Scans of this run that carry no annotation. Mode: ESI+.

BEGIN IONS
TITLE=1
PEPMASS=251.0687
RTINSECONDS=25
85.0286 15
99.0435 10
101.0225 10
117.0587 11
136.0612 12
144.0675 9
179.0374 17
186.0237 95
187.0189 13
207.0718 10
211.0695 14
217.0461 9
232.0246 14
251.0690 100
END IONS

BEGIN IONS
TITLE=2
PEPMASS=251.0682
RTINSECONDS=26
85.0290 21
105.0343 8
117.0568 12
120.0795 9
131.0319 7
136.0626 19
145.0459 7
186.0223 26
186.0774 9
195.0663 12
204.0293 15
204.0862 7
232.0308 8
251.0690 100
END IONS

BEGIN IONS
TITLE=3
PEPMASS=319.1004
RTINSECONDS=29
105.0323 15
138.0574 12
156.0672 26
158.0846 6
182.1285 7
229.0858 9
235.0119 6
259.0990 23
269.1399 14
271.1293 6
281.0807 14
305.0906 8
317.1166 10
319.1004 100
END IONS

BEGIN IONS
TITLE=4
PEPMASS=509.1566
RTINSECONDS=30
136.0626 22
177.0531 21
203.0536 6
229.0855 17
251.0696 42
252.0726 6
259.0948 8
268.1029 33
269.0788 10
281.0790 100
282.0830 20
289.0893 47
290.0949 9
299.0890 16
END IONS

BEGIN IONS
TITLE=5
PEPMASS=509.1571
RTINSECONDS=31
136.0617 40
137.0625 7
177.0550 25
251.0670 45
252.0701 9
268.1046 45
269.0736 11
281.0794 100
282.0832 13
289.0894 64
290.0970 7
299.0908 13
300.0971 7
311.1110 8
END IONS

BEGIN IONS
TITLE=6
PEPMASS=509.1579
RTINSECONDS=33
136.0626 18
137.0645 5
177.0545 13
203.0524 5
229.0827 4
251.0690 38
259.0997 5
268.1041 19
269.0783 6
281.0797 100
282.0831 19
289.0893 41
290.0958 7
299.0904 13
END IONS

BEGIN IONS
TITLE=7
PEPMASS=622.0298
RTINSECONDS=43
228.9187 5
289.0877 4
305.0805 5
311.9447 5
315.1076 4
344.0970 4
367.1879 14
393.3003 5
393.9742 5
455.9908 7
475.9988 4
540.0097 6
558.0172 4
622.0319 100
END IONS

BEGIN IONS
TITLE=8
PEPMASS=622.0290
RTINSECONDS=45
227.9252 3
245.9372 4
269.9376 5
289.0941 5
311.9514 3
331.9500 5
351.9589 3
367.1849 11
368.1892 4
373.1255 4
396.1211 3
427.1121 4
475.9914 4
622.0273 100
END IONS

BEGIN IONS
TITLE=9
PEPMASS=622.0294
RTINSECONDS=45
155.0730 4
212.9151 12
225.9306 5
229.9209 4
245.9317 4
269.9364 6
289.0869 5
301.1208 5
303.1000 5
367.1859 8
393.9768 7
478.0002 4
540.0108 12
622.0285 100
END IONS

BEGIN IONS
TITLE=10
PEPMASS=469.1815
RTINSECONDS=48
105.0339 18
175.0370 15
177.0543 10
178.0561 10
188.0728 43
205.0990 19
211.0741 12
213.0569 10
221.1285 20
229.0889 77
245.1168 12
259.0981 21
290.0892 10
469.1827 100
END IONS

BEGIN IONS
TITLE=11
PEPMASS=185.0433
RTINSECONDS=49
114.9554 13
115.9431 13
118.9365 14
126.0341 18
131.0519 13
134.0186 15
140.0031 18
140.0386 14
142.0837 31
143.0239 45
160.9711 18
162.0082 16
170.0425 33
185.0456 100
END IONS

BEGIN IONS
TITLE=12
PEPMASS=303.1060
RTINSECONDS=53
136.0743 12
140.0715 18
182.0822 20
185.0943 21
187.1142 11
215.0815 13
245.1114 12
259.0961 100
271.0931 12
272.0682 14
281.0772 16
290.0809 18
301.1299 60
303.1039 83
END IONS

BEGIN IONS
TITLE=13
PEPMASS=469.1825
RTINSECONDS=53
105.0335 33
127.0359 16
163.0384 35
176.0691 36
188.0706 50
203.0400 14
205.1006 35
211.0801 15
221.1270 27
229.0868 67
241.0754 14
243.0991 22
466.1665 14
469.1831 100
END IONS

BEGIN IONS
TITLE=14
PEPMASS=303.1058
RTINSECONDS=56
84.0472 11
110.9808 13
141.0546 17
184.0557 12
201.0094 11
201.1719 14
203.0255 12
229.0566 14
229.0883 21
258.0824 28
259.0970 59
290.0816 39
301.1263 54
303.1044 100
END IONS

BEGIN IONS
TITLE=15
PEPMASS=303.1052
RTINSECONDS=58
137.0609 12
141.0560 9
145.0473 11
182.0820 9
213.0480 9
229.0865 12
251.2612 8
255.1601 11
259.0979 100
261.0641 9
281.0764 13
290.0790 9
301.1284 58
303.1046 97
END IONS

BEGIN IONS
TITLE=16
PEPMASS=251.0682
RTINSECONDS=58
111.0034 4
129.0220 4
130.0564 5
136.0624 15
137.0306 3
176.0586 3
192.0299 4
201.0621 3
204.0665 7
204.0920 3
204.1382 4
223.0235 4
249.1843 3
251.0698 100
END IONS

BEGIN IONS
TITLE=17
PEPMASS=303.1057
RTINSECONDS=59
85.0293 17
103.0407 14
105.0344 19
187.0426 19
229.0885 33
246.0360 15
259.0977 99
260.1011 21
263.0560 24
277.0609 18
281.0720 23
290.0813 24
301.1265 100
303.1076 100
END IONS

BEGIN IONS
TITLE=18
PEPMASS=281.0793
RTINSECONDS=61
85.0261 6
101.0195 6
120.0798 7
124.0726 6
147.0694 7
152.0719 7
166.0904 6
174.9782 6
193.0459 9
203.0609 11
231.0898 8
247.2870 5
267.0882 6
281.0773 100
END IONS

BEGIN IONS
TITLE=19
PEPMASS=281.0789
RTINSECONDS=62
84.0431 9
100.0843 9
148.0273 11
157.0130 10
157.0498 10
158.9960 14
165.1212 11
184.9808 9
203.1804 8
221.0716 11
229.0836 8
249.1022 9
258.0812 19
281.0814 100
END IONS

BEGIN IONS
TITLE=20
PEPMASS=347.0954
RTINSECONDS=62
81.0308 20
105.0353 8
119.0522 7
121.0269 10
125.0572 11
133.0967 6
200.1437 6
243.1693 19
288.0755 8
303.1096 25
311.0724 6
345.1458 7
345.2379 14
347.0951 100
END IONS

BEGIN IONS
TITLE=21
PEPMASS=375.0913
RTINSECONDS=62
85.0277 8
116.0710 19
119.0490 6
127.0384 100
136.0626 33
147.0468 20
163.0383 9
169.0464 7
177.0576 9
203.0522 6
289.0555 25
373.1161 18
373.1792 9
375.0909 51
END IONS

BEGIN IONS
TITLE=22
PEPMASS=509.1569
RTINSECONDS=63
177.0542 3
185.0416 5
227.0884 4
229.0874 5
251.0703 43
252.0727 11
261.1062 4
265.1557 3
269.0775 7
281.0793 100
282.0808 19
289.0844 4
299.0920 12
309.1015 3
END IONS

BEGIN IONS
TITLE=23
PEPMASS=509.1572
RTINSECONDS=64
167.0700 4
185.0440 4
209.0818 4
227.0947 8
242.1014 5
251.0702 41
252.0716 8
269.0788 7
281.0387 5
281.0785 100
282.0829 18
299.0864 16
300.0949 6
345.2437 5
END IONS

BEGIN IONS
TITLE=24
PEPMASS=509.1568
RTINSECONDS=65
185.0473 5
188.0720 5
227.0908 11
242.1017 8
243.1704 4
251.0694 64
252.0714 7
260.0971 5
261.1034 5
269.0763 7
281.0793 100
282.0799 14
289.0904 7
299.0910 17
END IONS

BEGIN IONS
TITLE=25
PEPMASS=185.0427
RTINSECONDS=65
98.9665 10
116.0724 14
117.9781 8
139.0407 11
141.9608 10
144.0562 10
153.0130 11
161.0364 19
166.0189 13
166.0529 17
181.9458 9
182.0697 9
182.9937 11
185.0428 100
END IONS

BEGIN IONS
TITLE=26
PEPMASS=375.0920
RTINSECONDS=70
116.0714 4
127.0392 100
128.0425 5
145.0501 5
147.0396 3
163.0378 3
193.0513 3
231.0557 3
289.0541 11
373.1132 8
373.1826 5
375.0909 21
END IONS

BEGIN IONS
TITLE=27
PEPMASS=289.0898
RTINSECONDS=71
127.0398 3
172.0757 2
202.0869 5
215.0556 2
229.0839 21
230.0859 2
230.1189 6
243.0474 25
244.0524 2
251.0662 7
266.9970 3
271.0771 4
272.1312 3
289.0901 100
END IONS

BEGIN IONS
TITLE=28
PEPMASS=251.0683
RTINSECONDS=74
85.0286 35
87.0064 30
120.0830 18
123.0462 24
143.0503 36
145.0542 23
163.0414 29
178.0753 19
205.0912 21
222.0762 29
234.1148 24
244.9741 19
249.1800 29
251.0709 100
END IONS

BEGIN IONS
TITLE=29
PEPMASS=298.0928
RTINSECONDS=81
77.0383 4
85.0306 2
105.0338 100
106.0364 3
123.0446 3
136.0618 54
166.0820 3
173.0691 2
175.0366 2
233.1272 3
251.0563 3
252.1233 2
279.1340 3
298.0963 14
END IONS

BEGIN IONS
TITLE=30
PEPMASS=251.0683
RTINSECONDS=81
83.0154 28
84.0810 23
86.0327 20
91.0532 26
127.0429 28
131.0524 23
135.1151 24
143.0864 25
166.0846 21
177.0104 23
201.0576 20
204.0667 23
235.1020 20
251.0718 100
END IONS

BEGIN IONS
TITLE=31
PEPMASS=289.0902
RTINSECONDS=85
128.0726 10
172.0761 31
200.0732 17
202.0863 53
229.0853 19
230.1171 75
231.1213 8
232.0977 8
236.0914 16
244.1350 11
260.1305 15
269.0940 8
272.1308 31
289.0903 100
END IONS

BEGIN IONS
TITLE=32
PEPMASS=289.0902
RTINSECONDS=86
144.0794 16
172.0758 29
200.0717 11
202.0869 42
203.0889 7
216.1020 11
229.0866 19
230.1184 76
236.0933 14
251.0732 12
260.1310 8
270.0465 9
272.1288 33
289.0908 100
END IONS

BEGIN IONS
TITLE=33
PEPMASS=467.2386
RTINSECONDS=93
83.0487 3
85.0290 4
127.0391 3
129.0549 3
160.0759 11
161.0800 3
163.0392 95
164.0423 3
178.0845 6
220.0974 3
325.0938 21
364.1630 4
465.2220 3
467.2401 100
END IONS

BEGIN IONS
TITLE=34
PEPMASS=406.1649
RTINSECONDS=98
141.0888 8
145.0284 22
156.1014 8
162.0218 22
162.0555 24
174.0939 13
177.0551 67
178.0570 7
199.0384 8
233.0269 11
259.1131 100
260.1138 8
284.1128 10
406.1666 37
END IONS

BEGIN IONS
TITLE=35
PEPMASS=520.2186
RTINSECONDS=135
89.0607 9
121.0637 16
127.0397 7
133.0847 14
152.1074 18
175.0391 37
207.0656 100
208.0683 13
219.1042 7
245.1034 6
259.0925 12
260.0992 6
503.3089 19
520.2184 54
END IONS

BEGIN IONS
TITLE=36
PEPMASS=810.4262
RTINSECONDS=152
127.0404 16
145.0499 10
177.0557 24
207.0670 20
332.0539 13
347.0773 53
348.2765 16
393.1169 8
441.1732 23
480.1952 14
484.2191 100
485.2187 23
808.3356 10
810.4265 94
END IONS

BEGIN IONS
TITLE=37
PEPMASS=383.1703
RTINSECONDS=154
105.0689 72
107.0853 70
119.0851 56
121.1040 54
127.0392 52
133.1016 81
135.1175 100
145.0996 96
159.1190 55
163.1094 56
165.1294 52
260.0895 75
261.1482 83
383.1649 65
END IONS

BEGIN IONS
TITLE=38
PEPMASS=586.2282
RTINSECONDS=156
147.0429 6
174.0904 11
175.0387 20
200.1066 9
207.0642 31
208.0694 4
218.1174 37
219.1213 4
299.2592 8
327.1613 4
336.1451 4
380.1704 82
381.1741 18
586.2285 100
END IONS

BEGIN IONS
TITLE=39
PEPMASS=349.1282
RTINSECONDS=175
127.0005 9
142.0845 5
164.0673 8
165.0543 4
175.0380 5
182.0813 15
183.0870 4
207.0657 7
245.1142 23
246.1177 7
332.0542 7
347.0826 10
347.1662 4
349.1289 100
END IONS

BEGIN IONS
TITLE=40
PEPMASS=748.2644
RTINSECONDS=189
161.0608 16
163.0760 15
167.0693 28
177.0536 32
181.0505 38
191.0699 52
193.0782 11
207.0650 27
209.0813 100
215.1072 13
229.0840 14
301.0734 12
417.1540 40
418.1606 20
END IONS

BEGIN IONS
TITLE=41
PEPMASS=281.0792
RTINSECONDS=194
91.0558 12
123.0443 12
128.0242 13
131.0898 14
147.0770 14
164.1054 13
169.0042 13
191.1192 14
236.1222 14
251.1309 14
258.1397 15
260.1033 15
261.2585 12
281.0807 100
END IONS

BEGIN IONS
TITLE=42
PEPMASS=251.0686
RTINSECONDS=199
101.0607 22
128.0405 10
139.0798 12
152.1146 11
155.0343 14
160.0774 12
177.1228 11
178.1606 18
179.1093 13
181.1241 19
196.1241 11
205.1679 18
215.1432 13
251.0701 100
END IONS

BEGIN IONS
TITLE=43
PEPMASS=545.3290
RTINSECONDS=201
127.0419 3
199.1495 3
229.0489 3
235.1683 3
258.0538 20
259.0561 4
286.0470 42
301.0710 100
302.0747 8
363.2513 6
365.2685 6
543.2455 7
543.3150 58
545.3300 82
END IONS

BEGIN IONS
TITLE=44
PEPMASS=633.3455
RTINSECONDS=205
245.0634 8
289.0534 31
316.0583 26
331.0816 54
365.2660 14
367.2796 25
383.2757 9
385.2955 10
587.3370 17
589.3560 19
593.3158 9
630.3160 9
631.3314 83
633.3446 100
END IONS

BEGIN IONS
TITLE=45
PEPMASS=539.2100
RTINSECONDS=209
167.0362 4
281.0783 10
282.0849 3
391.1790 3
393.1498 5
435.1623 9
450.1729 3
453.1719 49
454.1787 12
492.1830 4
536.1749 7
537.1784 4
537.2241 2
539.2098 100
END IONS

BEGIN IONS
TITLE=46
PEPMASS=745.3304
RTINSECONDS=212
115.0846 7
165.0903 6
174.0566 7
207.0634 16
212.1410 6
288.1321 6
375.0695 6
385.1861 7
413.1872 18
717.3372 29
718.3329 10
743.1793 51
743.3461 9
745.3323 100
END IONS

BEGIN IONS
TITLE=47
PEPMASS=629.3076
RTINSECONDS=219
120.0802 6
207.0655 14
209.0798 7
223.0958 7
289.0553 11
363.2484 19
381.2610 9
525.2380 8
545.3336 6
585.3219 23
586.3316 7
587.3397 7
627.3040 18
629.3141 100
END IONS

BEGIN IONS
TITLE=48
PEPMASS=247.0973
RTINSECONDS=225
127.0654 3
131.0485 38
133.1018 3
161.0582 3
173.1383 3
177.0597 5
189.0549 100
190.0571 18
211.1277 3
228.1578 3
229.0826 6
229.1495 4
245.0868 3
247.0958 40
END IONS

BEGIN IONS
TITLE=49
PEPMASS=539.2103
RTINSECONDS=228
133.1020 4
145.0994 6
281.0798 19
288.0882 15
289.0894 4
391.1718 6
393.1529 12
409.1854 5
435.1668 4
453.1736 73
454.1775 19
477.2893 9
478.2827 4
539.2109 100
END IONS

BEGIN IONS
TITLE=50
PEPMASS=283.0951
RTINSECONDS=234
105.0740 4
135.0816 8
135.1150 6
142.0638 5
148.1232 5
156.0827 9
181.0881 7
210.0902 5
213.0395 100
214.0089 4
214.0454 16
247.1659 6
281.0759 4
283.0934 70
END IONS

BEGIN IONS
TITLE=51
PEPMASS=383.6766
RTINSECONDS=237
107.0464 7
130.0659 38
229.0870 9
258.0882 7
267.0301 7
285.1714 7
309.1226 8
313.1440 27
317.2232 8
323.0928 10
367.1747 8
374.6667 10
375.1708 14
383.6756 100
END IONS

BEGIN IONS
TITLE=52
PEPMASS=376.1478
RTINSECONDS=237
121.1029 2
130.0650 26
131.0677 7
170.0612 4
262.1035 2
300.0866 2
302.1053 2
312.1146 4
317.0661 2
345.0603 3
361.0864 2
363.1547 2
367.1385 2
376.1487 100
END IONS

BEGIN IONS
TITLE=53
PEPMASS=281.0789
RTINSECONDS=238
81.0679 13
105.0710 11
143.0845 11
146.1133 16
157.1043 11
173.0638 12
173.1172 14
181.0936 17
201.0876 12
203.1762 13
218.1019 17
266.1470 15
279.1912 12
281.0826 100
END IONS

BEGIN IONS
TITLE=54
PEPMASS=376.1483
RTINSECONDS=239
99.0427 7
103.0528 5
107.0836 4
130.0643 24
131.0662 5
170.0627 14
174.0520 4
245.0831 4
260.1045 4
269.0826 5
330.1173 4
360.0743 6
362.1617 5
376.1479 100
END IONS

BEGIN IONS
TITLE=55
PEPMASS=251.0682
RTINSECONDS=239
81.0737 9
95.0501 12
105.0330 7
111.0451 10
113.0993 12
114.0653 12
120.0451 7
163.1165 8
177.0871 7
195.0629 11
209.1510 12
215.1445 8
233.1493 8
251.0682 100
END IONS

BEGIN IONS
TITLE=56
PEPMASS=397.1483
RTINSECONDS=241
97.0661 3
109.1000 3
119.0903 4
161.0637 4
170.1136 3
175.0335 4
187.1518 5
207.0628 3
264.1357 3
318.2904 3
325.1243 15
326.1328 4
336.2937 3
397.1465 100
END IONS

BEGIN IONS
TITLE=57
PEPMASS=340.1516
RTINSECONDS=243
103.0374 10
119.0820 7
121.1010 8
123.1242 7
137.0975 10
147.1183 10
159.1213 11
161.1306 7
188.1085 7
203.0728 11
246.0802 7
281.0902 8
282.0717 7
340.1531 100
END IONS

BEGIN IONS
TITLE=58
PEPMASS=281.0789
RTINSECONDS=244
99.0844 10
135.1192 14
147.8924 13
151.0514 12
154.0813 12
157.1083 14
165.1350 13
179.0841 12
187.0813 11
196.1131 20
198.1022 10
224.1460 10
272.0712 10
281.0823 100
END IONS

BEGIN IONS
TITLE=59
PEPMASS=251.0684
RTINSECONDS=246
105.0340 13
109.1031 15
120.0512 24
137.0204 12
161.1237 13
171.1190 12
173.1013 12
174.9890 13
175.1087 15
187.1490 25
195.0700 17
197.0883 11
206.1614 15
251.0711 100
END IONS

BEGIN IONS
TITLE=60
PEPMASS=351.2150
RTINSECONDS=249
81.0743 6
96.0870 7
144.0480 6
180.0715 6
201.0526 6
202.1031 6
218.0848 11
230.1315 8
269.1813 7
310.0817 7
329.0633 14
349.0735 6
349.1447 53
351.2151 100
END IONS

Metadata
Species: Citrus sinensis
Instrument: maXis 4G
Preparation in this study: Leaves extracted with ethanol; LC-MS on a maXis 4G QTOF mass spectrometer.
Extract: ethanol
Material: leaf
Method: maXis 4G LC-MS
Project: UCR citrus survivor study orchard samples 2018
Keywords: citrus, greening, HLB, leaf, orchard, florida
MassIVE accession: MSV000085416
